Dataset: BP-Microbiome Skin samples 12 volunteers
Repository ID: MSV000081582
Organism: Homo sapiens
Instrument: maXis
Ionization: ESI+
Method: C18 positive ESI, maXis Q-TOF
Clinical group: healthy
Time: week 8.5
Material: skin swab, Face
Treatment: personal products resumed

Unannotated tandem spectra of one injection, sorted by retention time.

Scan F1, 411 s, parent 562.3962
MZ Abund
562.401 999
551.401 54
540.305 72
505.323 56
439.268 72
386.175 62
358.763 54
347.193 72
345.195 53
322.208 69
304.224 52
298.169 54
279.143 64
265.138 53
261.068 66
254.221 55
250.104 54
203.175 67
202.798 56
193.116 58
123.116 69
107.046 75

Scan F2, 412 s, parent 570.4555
MZ Abund
570.456 999
567.396 182
565.967 165
555.868 175
553.425 361
458.204 246
427.206 159
413.310 169
371.228 155
369.274 196
354.233 203
254.132 155
251.133 179
178.114 206
133.083 466
131.069 159
127.143 203
109.098 165
103.075 165
95.048 213
89.056 196
87.047 230

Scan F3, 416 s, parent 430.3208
MZ Abund
430.322 999
428.282 330
428.213 358
385.191 200
381.194 293
359.120 256
312.304 204
311.291 479
293.144 209
238.226 260
237.224 214
209.042 209
183.131 260
178.090 279
161.110 232
149.131 200
148.052 200
147.067 200
133.084 311
131.085 242
114.100 279
105.069 251

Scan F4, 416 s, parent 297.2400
MZ Abund
297.239 999
295.119 124
281.253 96
279.223 111
273.206 145
269.947 78
269.712 114
251.266 104
250.186 34
233.221 150
139.109 98
138.133 124
109.103 142
108.127 28
97.062 98

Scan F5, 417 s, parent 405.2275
MZ Abund
396.300 135
359.290 129
326.276 651
325.306 139
325.271 999
304.692 145
303.240 161
299.245 206
297.072 71
296.688 161
295.245 145
289.149 116
239.148 93
223.230 171
215.064 148
185.128 110
177.113 210
155.096 161
151.092 126
135.121 177
133.091 142
127.132 245

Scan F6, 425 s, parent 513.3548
MZ Abund
513.358 999
481.319 250
469.800 250
455.324 300
437.241 211
397.269 342
366.238 242
319.175 280
311.297 273
290.177 207
289.179 227
263.202 227
250.180 219
237.139 242
217.188 204
216.144 230
185.055 204
182.092 242
149.095 238
146.090 230
99.064 319
90.888 250

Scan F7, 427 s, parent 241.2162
MZ Abund
241.219 519
223.205 999
205.194 586
181.156 192
167.144 188
163.147 207
153.130 188
149.133 238
143.107 183
140.114 234
139.111 302
136.124 206
135.116 292
129.091 215
123.116 407
121.102 269
115.074 207
111.084 238
109.100 446
97.101 227
85.099 192
81.072 265

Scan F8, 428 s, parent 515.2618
MZ Abund
515.262 999
513.356 565
512.368 112
512.338 143
483.353 122
440.285 112
437.370 131
436.375 118
435.363 530
397.268 179
397.211 210
367.194 104
301.184 112
267.139 104
239.150 214
210.119 118
188.099 135
177.114 120
159.964 114
113.062 118
93.070 123
89.061 108

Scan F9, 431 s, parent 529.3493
MZ Abund
529.348 823
527.434 378
510.415 614
509.405 554
497.324 378
482.269 432
452.397 999
435.361 446
418.316 378
369.186 405
296.123 472
285.271 405
239.155 446
227.150 466
178.111 459
177.110 412
163.112 425
146.088 432
140.067 385
133.085 688
97.105 391
97.060 364

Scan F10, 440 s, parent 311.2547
MZ Abund
311.252 999
278.217 234
261.229 345
257.250 259
255.211 130
214.071 290
203.130 321
177.160 265
168.090 216
161.092 327
152.112 438
136.045 370
109.103 284
90.974 302

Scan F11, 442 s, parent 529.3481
MZ Abund
529.351 999
527.275 621
526.841 562
483.773 445
419.219 588
414.280 562
377.308 596
362.262 437
312.153 453
301.174 680
283.173 437
253.286 588
247.133 537
233.116 487
221.120 546
219.112 571
181.079 495
181.061 428
168.108 529
164.104 520
134.093 445
108.087 520

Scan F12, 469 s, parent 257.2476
MZ Abund
257.251 999
241.209 217
239.154 292
238.236 273
235.885 240
233.911 193
204.884 174
160.137 245
145.128 250
115.077 443
111.118 198
111.080 302
95.088 273
83.050 297

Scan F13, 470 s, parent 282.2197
MZ Abund
282.222 999
276.902 47
265.144 51
263.239 109
263.154 47
211.160 93
211.135 154
183.080 59
147.118 96
97.064 89
92.063 91
83.085 77

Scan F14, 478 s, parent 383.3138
MZ Abund
383.315 999
368.372 97
359.179 75
346.837 84
338.377 168
320.932 119
310.323 115
297.237 84
272.130 124
264.986 80
242.207 119
217.124 73
216.928 73
190.007 124
184.075 77
178.970 73
177.129 119
174.992 97
146.182 71
142.129 146
107.844 97
97.062 106

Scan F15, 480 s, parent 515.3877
MZ Abund
515.387 999
513.346 947
497.232 430
481.349 503
421.375 561
419.379 889
399.286 445
392.774 415
381.281 445
375.199 430
347.221 430
317.912 612
247.220 408
243.146 445
243.121 459
215.186 423
189.120 408
184.072 452
176.112 474
103.077 423
102.069 525
97.101 467

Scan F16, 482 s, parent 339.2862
MZ Abund
339.291 999
337.186 280
337.104 308
323.190 274
321.309 246
247.245 123
241.215 246
237.099 260
217.203 445
214.053 294
211.071 349
186.896 383
185.155 356
182.892 287
168.978 226
107.065 472
100.072 363

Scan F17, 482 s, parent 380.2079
MZ Abund
365.375 267
361.327 282
359.198 333
357.190 999
339.180 311
334.309 220
326.152 278
262.132 238
228.245 198
213.054 238
211.080 205
198.994 198
195.071 209
195.032 201
189.006 388
181.057 227
161.009 216
153.021 198
151.095 263
125.132 227
90.062 220
89.065 227

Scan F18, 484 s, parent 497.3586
MZ Abund
497.358 999
495.325 323
481.343 485
479.340 598
476.403 359
459.341 329
440.310 335
413.310 287
397.262 407
335.215 347
327.219 323
313.277 287
291.197 269
272.176 317
234.154 287
231.170 323
227.135 347
209.123 287
191.178 419
167.066 269
131.087 401
106.039 305

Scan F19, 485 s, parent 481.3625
MZ Abund
481.365 999
479.327 97
452.380 125
436.372 139
435.367 148
435.078 91
430.301 144
419.361 129
363.155 93
316.898 99
296.801 131
272.970 93
191.137 116
191.115 114
177.113 127
167.109 103
163.152 95
154.095 106
127.072 135
105.071 95
95.084 137
83.088 125

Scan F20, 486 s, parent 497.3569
MZ Abund
497.363 999
495.323 503
480.374 209
465.346 287
421.281 311
411.251 197
397.266 192
381.292 295
379.264 225
349.348 229
331.295 254
324.187 225
285.179 315
261.145 225
246.895 254
243.207 262
176.114 205
174.997 246
165.009 188
156.026 217
154.129 192
113.132 197

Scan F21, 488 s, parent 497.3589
MZ Abund
497.358 999
495.349 176
478.313 105
466.389 150
465.325 103
439.309 156
430.838 127
424.287 140
398.328 117
396.323 127
382.272 241
381.275 627
380.260 107
357.228 121
339.270 103
331.234 115
323.190 119
314.214 105
217.116 113
213.115 109
212.903 125
140.067 107

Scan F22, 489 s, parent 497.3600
MZ Abund
497.360 792
495.419 181
495.358 277
462.431 163
449.821 201
440.325 215
439.319 341
423.285 381
385.136 163
382.278 556
381.275 999
355.258 160
343.222 163
339.791 157
283.167 172
231.134 181
231.019 189
211.094 157
193.118 163
191.151 184
170.864 172
133.086 163

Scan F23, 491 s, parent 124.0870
MZ Abund
124.087 999
120.161 289

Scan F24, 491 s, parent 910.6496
MZ Abund
910.653 999
908.101 393
907.628 426
906.826 353
894.107 398
853.254 297
828.044 370
571.400 303
497.358 488
491.336 309
437.345 297
423.296 359
421.347 331
417.296 292
400.733 303
389.252 297
315.227 337
293.196 365
203.104 365
186.125 337
141.126 404
107.081 309

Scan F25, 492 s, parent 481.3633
MZ Abund
481.362 999
479.339 267
467.919 135
437.287 137
422.400 145
420.331 125
390.355 135
357.315 125
299.063 117
297.165 140
287.289 163
264.264 132
239.148 145
235.790 132
232.123 160
164.101 188
133.087 186
131.069 155
119.085 175
113.128 132
99.084 147
80.946 145

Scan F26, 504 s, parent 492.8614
MZ Abund
455.294 682
449.393 811
429.287 653
401.908 623
377.210 653
374.214 742
301.716 653
267.155 623
259.148 692
253.220 742
252.121 613
251.194 732
217.113 762
214.157 712
211.239 643
210.111 653
178.114 623
173.151 999
133.083 603
119.096 712
109.103 603
80.948 583

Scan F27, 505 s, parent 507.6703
MZ Abund
505.341 999
502.339 694
465.450 548
419.228 395
380.276 416
375.195 784
368.258 506
309.829 423
309.182 395
305.175 402
300.805 395
274.190 520
221.120 513
199.126 541
177.112 638
168.111 562
166.090 402
155.094 430
133.083 618
124.080 472
123.044 381
89.061 569

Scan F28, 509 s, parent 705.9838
MZ Abund
704.113 669
703.871 757
703.539 659
685.490 659
681.390 691
657.348 691
630.875 681
622.956 659
530.691 669
367.247 669
330.251 999
329.237 757
295.064 812
263.170 812
243.161 757
202.125 648
201.109 769
193.152 637
179.108 713
167.035 648
165.098 703
156.996 669

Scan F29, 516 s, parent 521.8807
MZ Abund
519.373 401
330.258 236
307.243 410
272.702 288
272.193 410
233.185 252
232.132 372
214.153 870
200.134 252
199.120 381
177.111 818
175.134 588
173.152 634
164.106 242
145.087 249
133.087 410
117.088 343
116.114 230
115.112 999
99.086 233
89.059 659
76.078 239

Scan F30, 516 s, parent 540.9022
MZ Abund
504.300 196
492.435 196
459.281 280
406.754 494
406.249 436
356.288 208
341.341 266
265.171 260
243.144 211
232.131 347
221.136 485
210.118 387
199.122 401
188.100 341
177.111 999
155.181 205
144.080 231
133.087 953
117.097 205
97.103 199
89.086 202
89.060 681

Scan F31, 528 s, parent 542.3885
MZ Abund
493.754 181
425.729 169
407.848 207
299.245 210
290.222 169
289.234 172
272.196 355
253.214 175
249.204 201
241.203 178
214.158 186
207.110 213
185.134 291
184.893 245
175.131 172
174.157 184
173.155 999
117.091 850
115.111 460
108.088 198
101.097 233
81.029 352

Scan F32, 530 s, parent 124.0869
MZ Abund
124.138 41
124.087 999
124.042 102
123.093 142

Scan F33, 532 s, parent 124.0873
MZ Abund
124.146 37
124.088 999
124.040 103
123.119 114

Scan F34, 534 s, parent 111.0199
MZ Abund
111.021 999
109.022 941
101.980 463
101.093 290
100.010 984

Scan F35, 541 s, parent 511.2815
MZ Abund
511.281 277
494.425 80
381.327 104
293.291 70
283.243 75
268.134 72
258.921 67
257.250 68
250.026 62
249.062 81
217.200 72
217.033 71
216.781 75
167.819 77
163.188 95
160.949 144
143.934 134
142.938 999
107.081 72
105.067 58
95.088 61
87.021 61

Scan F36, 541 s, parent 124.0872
MZ Abund
124.113 71
124.087 999
124.058 71
124.036 57
123.091 58

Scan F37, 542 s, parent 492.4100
MZ Abund
492.415 376
476.397 512
475.396 438
449.375 395
403.378 709
390.025 364
385.355 370
380.814 364
369.357 401
367.175 376
336.798 561
247.173 407
203.189 444
139.109 389
135.080 376
125.095 641
117.053 999
117.022 395
111.118 419
109.061 407
96.089 450
95.085 364

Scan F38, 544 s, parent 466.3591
MZ Abund
448.410 513
447.401 986
440.874 644
428.292 578
412.284 749
400.813 434
399.179 473
352.798 539
341.343 605
269.251 894
258.882 868
252.879 473
185.887 697
184.885 644
165.981 565
164.081 578
163.074 999
161.077 723
149.059 631
142.093 841
133.100 854
128.152 828

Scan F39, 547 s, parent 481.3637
MZ Abund
481.366 999
479.450 369
461.423 309
442.309 302
441.294 349
435.368 295
427.202 241
423.331 469
422.315 255
421.433 382
407.289 530
381.315 315
367.106 268
366.295 309
365.292 630
239.148 268
238.187 309
183.140 329
137.095 396
113.134 442
107.964 268
80.953 362

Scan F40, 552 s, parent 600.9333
MZ Abund
598.508 214
598.467 284
387.254 195
369.354 300
312.220 248
301.212 331
286.815 186
273.194 250
269.718 186
243.175 320
231.202 186
225.077 192
214.154 821
213.937 200
185.133 323
175.134 225
173.152 999
166.127 189
158.967 189
117.090 454
115.111 907
81.031 340

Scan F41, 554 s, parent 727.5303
MZ Abund
727.524 999
725.661 355
712.494 247
701.984 407
686.457 345
686.427 566
685.440 397
641.011 247
626.613 237
558.435 293
497.290 268
393.795 247
369.342 258
327.313 268
325.930 299
311.300 304
243.124 263
230.132 247
178.128 324
155.183 448
142.940 314
109.101 268

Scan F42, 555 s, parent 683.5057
MZ Abund
683.507 999
681.497 265
681.136 156
680.451 262
664.454 340
663.450 389
595.693 165
503.395 158
496.268 236
495.268 207
487.343 177
456.355 173
439.214 245
357.217 170
331.194 153
327.080 216
216.916 151
214.155 170
202.892 158
193.088 160
184.890 199
184.193 209

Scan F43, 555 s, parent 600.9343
MZ Abund
574.931 692
536.744 574
518.398 604
430.913 633
352.797 564
349.211 683
346.312 584
336.249 623
301.723 633
301.208 752
295.088 554
265.128 593
243.177 574
239.148 554
213.934 663
207.101 712
198.992 633
191.162 663
175.139 574
173.152 930
117.090 999
101.101 752

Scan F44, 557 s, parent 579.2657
MZ Abund
577.512 249
576.314 227
562.444 317
537.444 206
534.880 274
472.692 232
412.983 210
383.691 210
343.764 197
342.931 214
337.245 227
284.813 197
263.090 206
216.925 223
210.921 201
184.889 206
175.150 214
164.919 999
150.135 274
137.060 223
135.122 330
121.122 287

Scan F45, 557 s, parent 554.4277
MZ Abund
554.424 405
552.041 246
538.426 339
536.504 211
521.415 194
512.282 216
511.284 216
457.698 211
341.795 198
298.276 229
284.808 207
281.264 194
262.258 233
238.257 198
219.998 198
216.918 238
205.124 277
184.884 277
154.930 233
144.932 194
142.935 999
136.092 304

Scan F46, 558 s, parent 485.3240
MZ Abund
485.325 999
483.368 330
483.052 209
469.835 218
464.820 205
422.772 265
369.361 190
358.146 256
355.810 265
352.902 200
341.835 190
333.826 214
326.821 283
302.839 302
300.819 288
284.805 209
217.919 307
193.041 205
150.926 242
148.934 242
122.955 279
80.948 237

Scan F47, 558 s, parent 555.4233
MZ Abund
555.422 999
552.873 125
536.510 175
518.495 106
391.267 114
369.285 101
311.297 101
287.279 194
280.257 99
271.154 121
268.264 117
263.209 112
262.258 108
253.271 136
240.913 112
240.145 147
217.931 119
197.151 119
142.941 104
135.112 101
105.071 123
80.948 138

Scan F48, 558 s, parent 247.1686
MZ Abund
247.168 318
206.973 250
206.141 187
181.977 255
166.109 307
124.087 999
89.029 227

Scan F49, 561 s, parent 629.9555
MZ Abund
545.387 193
545.358 200
427.295 225
366.288 216
330.739 260
330.225 203
317.168 238
309.224 209
301.736 216
264.181 212
255.160 203
243.223 206
231.196 197
214.156 263
185.136 266
175.132 266
173.153 742
169.048 231
164.918 228
117.090 999
115.114 330
81.033 593

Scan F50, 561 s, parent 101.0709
MZ Abund
101.072 999
100.508 518

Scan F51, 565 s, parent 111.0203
MZ Abund
97.007 999

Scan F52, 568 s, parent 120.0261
MZ Abund
112.021 999
100.014 666

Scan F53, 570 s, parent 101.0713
MZ Abund
101.385 307
101.073 999
100.088 495

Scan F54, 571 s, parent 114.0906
MZ Abund
114.093 999
108.011 394
100.008 92

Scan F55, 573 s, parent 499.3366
MZ Abund
499.340 999
497.411 297
469.395 95
464.678 112
451.370 100
406.744 123
362.360 93
361.819 107
352.797 112
324.911 123
308.235 109
307.213 93
296.859 107
282.291 142
250.255 95
233.166 97
226.956 100
190.903 116
188.898 109
184.888 282
138.903 97
96.925 104

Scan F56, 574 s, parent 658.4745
MZ Abund
656.488 456
640.563 442
621.423 416
592.833 402
420.804 516
411.353 396
390.272 402
352.904 422
292.226 416
269.718 999
244.170 557
243.174 697
231.197 778
204.151 416
176.170 402
175.132 476
174.165 510
173.152 490
159.143 402
117.085 416
115.111 416
101.102 516

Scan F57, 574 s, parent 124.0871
MZ Abund
124.088 999
94.902 106

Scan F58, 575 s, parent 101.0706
MZ Abund
101.071 999
80.220 234

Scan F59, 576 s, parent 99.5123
MZ Abund
99.512 999
80.940 980

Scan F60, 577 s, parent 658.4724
MZ Abund
656.505 325
641.590 181
561.404 204
531.419 272
503.323 181
407.362 198
330.243 300
298.739 215
289.234 175
272.701 184
272.203 328
243.181 396
231.194 410
215.163 192
214.154 456
185.138 175
175.133 303
173.154 806
117.093 450
115.111 999
101.094 178
81.033 178

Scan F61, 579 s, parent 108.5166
MZ Abund
91.055 999

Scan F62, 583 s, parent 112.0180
MZ Abund
108.519 999
107.012 426
100.430 371
99.514 329
97.009 426

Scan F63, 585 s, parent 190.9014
MZ Abund
174.958 609
134.095 640
104.010 999
87.973 578
